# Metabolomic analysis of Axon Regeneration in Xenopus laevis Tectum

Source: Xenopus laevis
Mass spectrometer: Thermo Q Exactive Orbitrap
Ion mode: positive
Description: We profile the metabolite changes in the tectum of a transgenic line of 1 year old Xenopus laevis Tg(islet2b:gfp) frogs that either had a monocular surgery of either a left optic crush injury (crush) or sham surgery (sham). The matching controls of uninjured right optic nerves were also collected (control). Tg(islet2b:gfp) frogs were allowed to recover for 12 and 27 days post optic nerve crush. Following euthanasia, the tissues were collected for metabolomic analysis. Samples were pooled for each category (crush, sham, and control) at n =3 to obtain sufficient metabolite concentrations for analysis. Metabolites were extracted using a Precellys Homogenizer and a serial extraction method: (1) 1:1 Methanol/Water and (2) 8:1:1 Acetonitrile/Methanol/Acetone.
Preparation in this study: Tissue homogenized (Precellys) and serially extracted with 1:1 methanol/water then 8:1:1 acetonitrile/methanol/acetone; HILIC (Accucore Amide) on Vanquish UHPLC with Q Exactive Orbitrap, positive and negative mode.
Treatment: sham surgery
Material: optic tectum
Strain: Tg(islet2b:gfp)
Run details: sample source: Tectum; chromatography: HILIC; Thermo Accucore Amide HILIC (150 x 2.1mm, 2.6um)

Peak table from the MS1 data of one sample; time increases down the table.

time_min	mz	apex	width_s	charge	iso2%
12.92	100.1123	5.3e4	4	-	-
12.92	81.0451	3.2e4	4	-	-
13.03	167.1538	3.1e5	6	-	-
13.03	83.0607	2.9e5	4	-	-
13.03	215.1248	1.1e5	10	-	-
13.03	308.2420	7.1e4	17	-	-
13.03	336.2732	6.9e4	10	-	-
13.03	222.1693	3.8e4	16	-	-
13.03	104.1049	2.7e4	5	-	-
13.03	87.0920	2.5e4	4	-	-
13.03	256.1745	2.3e4	25	-	-
13.03	669.4162	1.5e4	10	-	-
13.08	88.1124	4.1e5	4	1	-
13.08	304.2989	3.8e5	7	1	3
13.08	83.0608	3.4e5	5	1	-
13.08	113.1073	3.1e5	4	1	-
13.08	282.3146	3.1e5	7	-	-
13.08	256.2990	3.0e5	7	-	-
13.08	352.1813	3.0e5	6	1	2
13.08	273.1663	2.9e5	7	1	-
13.08	203.1749	2.2e5	6	1	-
13.08	118.1226	2.2e5	6	-	-
13.08	102.1279	1.9e5	6	1	-
13.08	324.1501	1.7e5	6	1	-
13.08	79.9902	1.6e5	4	-	-
13.08	342.3355	1.3e5	7	1	-
13.08	313.1974	1.3e5	10	-	-
13.08	360.3612	1.2e5	7	1	-
13.08	111.0917	9.9e4	4	1	-
13.08	100.1123	9.3e4	4	1	-
13.08	263.0881	8.8e4	7	-	-
13.08	353.1442	8.8e4	7	1	-
13.08	95.0606	8.5e4	4	-	-
13.08	130.1588	7.7e4	10	-	-
13.08	296.2422	7.6e4	16	1	-
13.08	255.1559	7.1e4	6	1	-
13.08	116.1070	6.9e4	6	-	-
13.08	240.1797	6.3e4	16	1	-
13.08	81.0452	5.8e4	4	-	-
13.08	182.1898	5.6e4	16	-	-
13.08	337.1452	5.6e4	6	1	-
13.08	620.4348	5.5e4	6	1	-
13.08	261.1300	5.4e4	6	1	-
13.08	576.4087	5.2e4	10	1	-
13.08	250.2005	4.9e4	15	1	-
13.08	532.3827	4.6e4	7	1	-
13.08	120.1018	4.6e4	5	-	-
13.08	123.0790	4.5e4	4	-	-
13.08	202.1796	4.5e4	7	-	-
13.08	193.1331	4.4e4	6	1	-
13.08	318.2912	4.3e4	6	1	40
13.08	114.1277	4.3e4	4	-	-
13.08	97.0763	4.2e4	4	-	-
13.08	106.0458	4.2e4	4	-	-
13.08	493.3120	4.1e4	6	1	-
13.08	119.1178	4.1e4	7	-	-
13.08	597.3380	4.0e4	6	1	-
13.08	664.4609	4.0e4	6	-	-
13.08	158.1535	3.8e4	10	-	-
13.08	114.0662	3.7e4	4	-	-
13.08	537.3380	3.5e4	9	1	-
13.08	331.2079	3.3e4	9	-	-
13.08	312.2886	3.3e4	7	1	-
13.08	205.1905	3.2e4	7	-	-
13.08	301.3285	3.1e4	7	-	-
13.08	581.3640	3.0e4	6	1	-
13.08	105.1042	2.9e4	4	-	-
13.08	208.0388	2.9e4	8	-	-
13.08	641.3640	2.9e4	9	-	-
13.08	278.2317	2.8e4	4	-	-
13.08	169.1597	2.8e4	7	-	-
13.08	300.2007	2.7e4	7	-	-
13.08	488.3565	2.7e4	7	1	-
13.08	268.2109	2.6e4	16	-	-
13.08	708.4870	2.6e4	7	1	-
13.08	625.3901	2.5e4	6	1	-
13.08	685.3903	2.5e4	6	1	-
13.08	344.2267	2.5e4	10	-	-
13.08	388.2528	2.5e4	7	1	-
13.08	122.0963	2.3e4	7	-	-
13.08	393.2081	2.3e4	8	-	-
13.08	226.0114	2.2e4	8	-	-
13.08	254.2834	2.2e4	6	-	-
13.08	132.0030	2.2e4	6	-	-
13.08	449.2859	2.1e4	8	-	-
13.08	279.0832	2.0e4	6	-	-
13.08	212.1486	1.9e4	9	-	-
13.08	141.1382	1.9e4	10	-	-
13.08	729.4160	1.9e4	7	1	-
13.08	106.0652	1.9e4	4	-	-
13.08	160.1328	1.8e4	7	-	-
13.08	321.1300	1.8e4	6	-	-
13.08	368.4239	1.8e4	9	-	-
13.08	167.0124	1.7e4	10	-	-
13.08	108.0808	1.7e4	4	-	-
13.08	437.2342	1.7e4	6	-	-
13.08	432.2789	1.7e4	13	-	-
13.08	334.3365	1.7e4	7	-	-
13.08	132.0765	1.7e4	6	-	-
13.08	472.3618	1.6e4	9	-	-
13.08	516.3878	1.6e4	9	1	-
13.08	81.9882	1.5e4	6	-	-
13.08	752.5132	1.4e4	9	-	-
13.08	337.2766	1.4e4	6	-	-
13.11	340.3199	2.0e4	5	1	-
13.11	284.3384	2.0e4	9	-	-
13.11	126.1276	1.4e4	6	-	-
13.13	298.3095	3.8e5	7	1	2
13.13	279.0924	2.7e5	7	1	-
13.13	146.1172	1.8e5	7	1	-
13.13	144.9818	1.6e5	6	1	46
13.13	300.3251	1.4e5	7	-	-
13.13	333.3333	1.1e5	7	-	-
13.13	155.1441	9.2e4	7	1	-
13.13	217.1040	7.8e4	7	-	-
13.13	196.2054	7.5e4	16	-	-
13.13	153.1382	6.9e4	7	-	-
13.13	132.1017	6.1e4	6	-	-
13.13	283.3180	5.9e4	7	-	-
13.13	125.1072	5.7e4	10	1	-
13.13	296.2938	5.2e4	7	1	-
13.13	257.3024	4.7e4	7	-	-
13.13	346.3093	4.6e4	7	-	-
13.13	277.1132	4.5e4	7	1	-
13.13	305.1560	4.4e4	7	-	-
13.13	226.9508	4.1e4	7	-	-
13.13	139.1226	4.0e4	10	-	-
13.13	284.2058	3.2e4	13	-	-
13.13	251.1845	3.1e4	13	-	-
13.13	349.1821	3.0e4	9	-	-
13.13	330.3144	2.8e4	7	-	-
13.13	318.2781	2.8e4	7	1	-
13.13	270.2782	2.7e4	6	1	-
13.13	228.2679	2.6e4	7	-	-
13.13	302.2833	2.6e4	6	-	-
13.13	150.1273	2.5e4	6	1	-
13.13	553.3119	2.5e4	6	-	-
13.13	118.0862	2.4e4	13	-	-
13.13	136.1118	2.4e4	7	-	-
13.13	280.2990	2.1e4	6	1	-
13.13	284.3222	2.1e4	5	-	-
13.13	314.2007	2.1e4	10	-	-
13.13	326.3771	2.0e4	6	-	-
13.13	270.3146	2.0e4	10	-	-
13.13	233.2005	2.0e4	7	-	-
13.13	169.1695	1.9e4	7	-	-
13.13	314.3042	1.9e4	6	-	-
13.13	348.3249	1.8e4	10	-	-
13.13	328.2318	1.8e4	10	-	-
13.13	242.9247	1.8e4	6	-	-
13.13	129.1384	1.7e4	10	-	-
13.13	365.1561	1.6e4	7	-	-
13.13	509.2859	1.6e4	10	1	-
13.13	409.1822	1.6e4	6	-	-
13.13	264.0914	1.6e4	8	-	-
13.13	127.1228	1.6e4	10	-	-
13.13	371.0911	1.6e4	6	-	-
13.13	242.2835	1.6e4	6	-	-
13.13	370.3667	1.6e4	10	-	-
13.13	476.3050	1.5e4	7	-	-
13.13	356.3147	1.5e4	6	-	-
13.13	120.0807	1.4e4	10	-	-
13.29	79.9901	4.4e4	4	-	-
13.36	256.2990	1.7e5	4	-	-
13.36	273.1663	1.6e5	4	-	-
13.36	118.1226	1.5e5	3	1	-
13.36	146.1172	1.4e5	4	1	-
13.36	113.1073	1.3e5	4	-	-
13.36	215.1248	8.5e4	4	1	-
13.36	132.1017	6.2e4	4	-	-
13.36	305.3022	5.3e4	4	1	-
13.36	217.1041	5.1e4	4	-	-
13.36	283.3180	4.0e4	4	1	-
13.36	226.9508	3.7e4	4	-	-
13.36	255.1559	3.3e4	4	-	-
13.36	346.3093	3.2e4	4	1	-
13.36	337.1453	2.9e4	4	-	-
13.36	120.1018	2.6e4	6	-	-
13.36	318.2912	2.5e4	4	-	-
13.36	119.1178	2.5e4	4	-	-
13.36	312.2886	2.5e4	4	-	-
13.36	493.3119	2.0e4	4	1	-
13.36	349.1821	1.9e4	4	-	-
13.36	284.3222	1.9e4	5	-	-
13.36	344.2268	1.8e4	4	-	-
13.36	129.1384	1.8e4	4	-	-
13.36	581.3643	1.8e4	4	-	-
13.36	228.2680	1.7e4	4	-	-
13.36	270.2783	1.7e4	4	-	-
13.36	136.1118	1.6e4	4	-	-
13.36	354.1475	1.6e4	4	-	-
13.36	314.3043	1.5e4	4	-	-
13.36	294.9381	1.5e4	4	-	-
13.36	326.3771	1.5e4	4	-	-
13.36	625.3903	1.5e4	4	-	-
13.43	86.0968	4.1e5	10	-	-
13.45	74.0969	3.0e5	5	-	-
13.46	75.1003	4.8e4	6	-	-
13.48	102.0915	4.0e5	5	1	-
13.48	111.0917	4.2e4	4	-	-
13.48	250.2006	2.9e4	5	-	-
13.48	81.0451	2.1e4	6	-	-
13.50	167.1539	4.3e5	5	1	5
13.50	298.3095	3.8e5	4	1	-
13.50	332.3301	3.8e5	5	1	2
13.50	304.2989	3.1e5	4	1	4
13.50	282.3147	2.7e5	4	1	7
13.50	352.1814	2.4e5	5	1	-
13.50	256.2991	2.3e5	4	1	-
13.50	279.0925	2.2e5	5	1	-
13.50	273.1664	1.8e5	5	1	-
13.50	113.1074	1.8e5	5	1	-
13.50	300.3252	1.7e5	4	1	-
13.50	118.1226	1.6e5	5	1	-
13.50	203.1749	1.6e5	5	1	-
13.50	146.1172	1.5e5	5	1	3
13.50	324.1502	1.4e5	5	1	-
13.50	342.3356	1.3e5	4	1	-
13.50	360.3613	9.9e4	5	1	5
13.50	155.1441	8.2e4	5	1	-
13.50	313.1975	8.0e4	5	1	-
13.50	263.0881	7.5e4	4	1	-
13.50	215.1248	7.3e4	5	1	-
13.50	353.1442	6.5e4	5	1	-
13.50	132.1017	6.4e4	4	1	13
13.50	217.1041	5.9e4	5	-	-
13.50	125.1072	5.6e4	5	1	-
13.50	116.1070	5.4e4	5	1	-
13.50	130.1588	5.4e4	5	1	-
13.50	196.2055	5.3e4	5	1	-
13.50	153.1382	5.2e4	5	1	-
13.50	296.2939	5.1e4	5	1	-
13.50	576.4089	4.9e4	4	1	-
13.50	296.2423	4.7e4	5	1	-
13.50	532.3829	4.4e4	5	1	-
13.50	139.1226	4.4e4	5	1	-
13.50	620.4351	4.2e4	5	1	-
13.50	308.2422	4.2e4	5	1	-
13.50	305.1561	4.1e4	4	1	-
13.50	240.1798	4.1e4	5	1	-
13.50	277.1132	4.1e4	4	1	-
13.50	337.1454	4.1e4	4	-	-
13.50	346.3094	3.9e4	5	1	-
13.50	336.2733	3.8e4	5	1	-
13.50	255.1559	3.7e4	5	-	-
13.50	182.1899	3.5e4	6	1	-
13.50	158.1536	3.5e4	6	-	-
13.50	664.4610	3.2e4	5	1	-
13.50	261.1301	3.2e4	5	-	-
13.50	537.3383	3.1e4	5	1	-
13.50	226.9508	3.1e4	5	-	-
13.50	193.1331	3.1e4	5	-	-
13.50	120.1019	3.0e4	7	-	-
13.50	553.3121	3.0e4	4	1	-
13.50	202.1796	2.9e4	5	1	47
13.50	312.2887	2.8e4	5	1	-
13.50	349.1822	2.7e4	4	-	-
13.50	581.3644	2.7e4	4	1	-
13.50	114.1277	2.6e4	6	-	-
13.50	118.0862	2.5e4	6	-	-
13.50	318.2782	2.4e4	4	1	-
13.50	136.1118	2.4e4	4	-	-
13.50	251.1846	2.3e4	5	-	-
13.50	270.2783	2.3e4	4	-	-
13.50	488.3567	2.3e4	5	1	-
13.50	302.2833	2.2e4	5	1	-
13.50	205.1905	2.2e4	6	1	-
13.50	150.1274	2.2e4	5	-	-
13.50	708.4872	2.2e4	5	1	-
13.50	141.1383	2.1e4	5	-	-
13.50	388.2529	2.1e4	4	-	-
13.50	280.2991	2.1e4	4	-	-
13.50	114.0662	2.1e4	6	-	-
13.50	314.3043	2.1e4	4	1	-
13.50	222.1694	2.1e4	5	-	-
13.50	365.1561	2.0e4	4	-	-
13.50	119.1178	2.0e4	5	-	-
13.50	233.2006	2.0e4	4	-	-
13.50	685.3903	2.0e4	4	1	-
13.50	393.2083	2.0e4	5	-	-
13.50	193.1809	2.0e4	4	-	-
13.50	160.1328	1.9e4	4	-	-
13.50	340.3200	1.9e4	5	-	-
13.50	268.2110	1.9e4	5	-	-
13.50	348.3250	1.9e4	5	-	-
13.50	228.2680	1.8e4	5	-	-
13.50	437.2344	1.8e4	4	-	-
13.50	212.1486	1.8e4	6	-	-
13.50	129.1385	1.7e4	4	-	-
13.50	331.2080	1.7e4	5	-	-
13.50	432.2792	1.7e4	5	-	-
13.50	242.2835	1.7e4	4	-	-
13.50	122.0963	1.7e4	5	-	-
13.50	132.0030	1.6e4	6	-	-
13.50	449.2859	1.6e4	5	-	-
13.50	371.0911	1.5e4	5	-	-
13.50	328.2320	1.5e4	5	-	-
13.50	472.3618	1.5e4	5	-	-
13.50	729.4165	1.4e4	4	1	-
13.52	83.0608	4.0e5	4	1	-
13.52	88.1124	3.1e5	6	1	-
13.52	79.9902	2.0e5	4	-	-
13.52	102.1279	1.3e5	8	1	7
13.52	95.0607	6.1e4	4	-	-
13.52	100.1123	5.3e4	7	-	-
13.52	597.3382	3.8e4	4	1	-
13.52	493.3121	3.8e4	4	1	-
13.52	87.0921	3.6e4	4	-	-
13.52	318.2912	3.5e4	5	1	38
13.52	641.3643	3.3e4	4	1	-
13.52	97.0763	3.0e4	7	-	-
13.52	625.3904	3.0e4	4	1	-
13.52	330.3145	2.8e4	4	-	-
13.52	123.0790	2.8e4	7	-	-
13.52	344.2269	2.5e4	5	-	-
13.52	254.2834	2.4e4	4	-	-
13.52	169.1695	2.3e4	4	-	-
13.52	326.3771	2.3e4	5	-	-
13.52	121.0162	2.2e4	4	-	-
13.52	368.4240	2.1e4	4	-	-
13.52	370.3669	2.0e4	4	-	-
13.52	356.3147	2.0e4	4	-	-
13.52	115.1230	1.9e4	4	-	-
13.52	509.2861	1.8e4	5	1	-
13.52	81.9883	1.8e4	4	-	-
13.52	321.1301	1.8e4	4	1	-
13.52	453.2082	1.6e4	4	-	-
13.52	476.3050	1.6e4	6	-	-
13.52	669.4165	1.5e4	4	-	-
13.52	132.0765	1.5e4	4	-	-
13.64	298.3095	4.1e5	4	1	-
13.64	332.3300	4.0e5	4	1	3
13.64	304.2988	3.3e5	4	1	2
13.64	282.3146	3.1e5	4	1	-
13.64	146.1172	2.8e5	4	1	-
13.64	256.2990	2.5e5	4	1	-
13.64	279.0924	2.4e5	4	1	-
13.64	105.0424	2.3e5	4	-	-
13.64	144.9818	2.2e5	4	1	46
13.64	118.1226	2.2e5	4	1	-
13.64	352.1813	2.2e5	4	1	-
13.64	273.1663	2.1e5	4	1	-
13.64	113.1073	1.9e5	4	1	-
13.64	300.3251	1.7e5	4	1	-
13.64	203.1749	1.6e5	4	1	-
13.64	342.3355	1.5e5	4	1	-
13.64	105.1104	1.4e5	5	-	-
13.64	155.1441	1.4e5	4	1	-
13.64	324.1501	1.3e5	4	1	-
13.64	132.1017	1.1e5	4	1	12
13.64	215.1248	1.0e5	3	1	-
13.64	263.0881	9.9e4	4	1	-
13.64	360.3612	9.7e4	4	1	-
13.64	153.1382	9.3e4	4	1	-
13.64	313.1974	9.0e4	4	1	-
13.64	88.1124	8.9e4	7	-	-
13.64	353.1442	8.5e4	4	1	-
13.64	125.1072	7.9e4	4	-	-
13.64	217.1040	7.0e4	4	-	-
13.64	130.1588	6.9e4	4	-	-
13.64	116.1070	6.2e4	4	-	-
13.64	296.2938	6.2e4	4	1	-
13.64	196.2054	6.0e4	4	1	-
13.64	139.1226	5.8e4	4	-	-
13.64	277.1132	5.4e4	4	1	-
13.64	308.2421	5.1e4	6	1	-
13.64	346.3093	4.8e4	4	1	-
13.64	296.2422	4.5e4	4	-	-
13.64	336.2732	4.4e4	4	-	-
13.64	182.1899	4.3e4	6	1	-
13.64	576.4087	4.2e4	4	1	-
13.64	620.4349	4.0e4	4	1	-
13.64	312.2886	4.0e4	4	-	-
13.64	240.1797	4.0e4	4	-	-
13.64	641.3642	4.0e4	4	1	-
13.64	150.1273	3.9e4	4	1	-
13.64	261.1300	3.9e4	4	-	-
13.64	597.3379	3.9e4	4	1	-
13.64	193.1331	3.8e4	4	-	-
13.64	532.3826	3.7e4	4	1	-
13.64	255.1558	3.7e4	4	1	-
13.64	305.1560	3.5e4	4	1	-
13.64	318.2912	3.5e4	4	1	37
13.64	233.2006	3.3e4	4	-	-
13.64	318.2781	3.3e4	4	1	27
13.64	553.3120	3.1e4	4	1	-
13.64	664.4610	3.1e4	4	1	-
13.64	158.1535	3.1e4	4	-	-
13.64	202.1795	3.0e4	4	-	-
13.64	270.2783	3.0e4	4	1	-
13.64	119.1178	2.9e4	4	-	-
13.64	226.9508	2.8e4	4	-	-
13.64	122.0963	2.7e4	4	-	-
13.64	349.1821	2.7e4	4	-	-
13.64	141.1382	2.6e4	4	-	-
13.64	136.1118	2.6e4	4	-	-
13.64	280.2990	2.6e4	4	1	-
13.64	488.3564	2.5e4	4	-	-
13.64	493.3118	2.5e4	4	-	-
13.64	685.3904	2.5e4	4	1	-
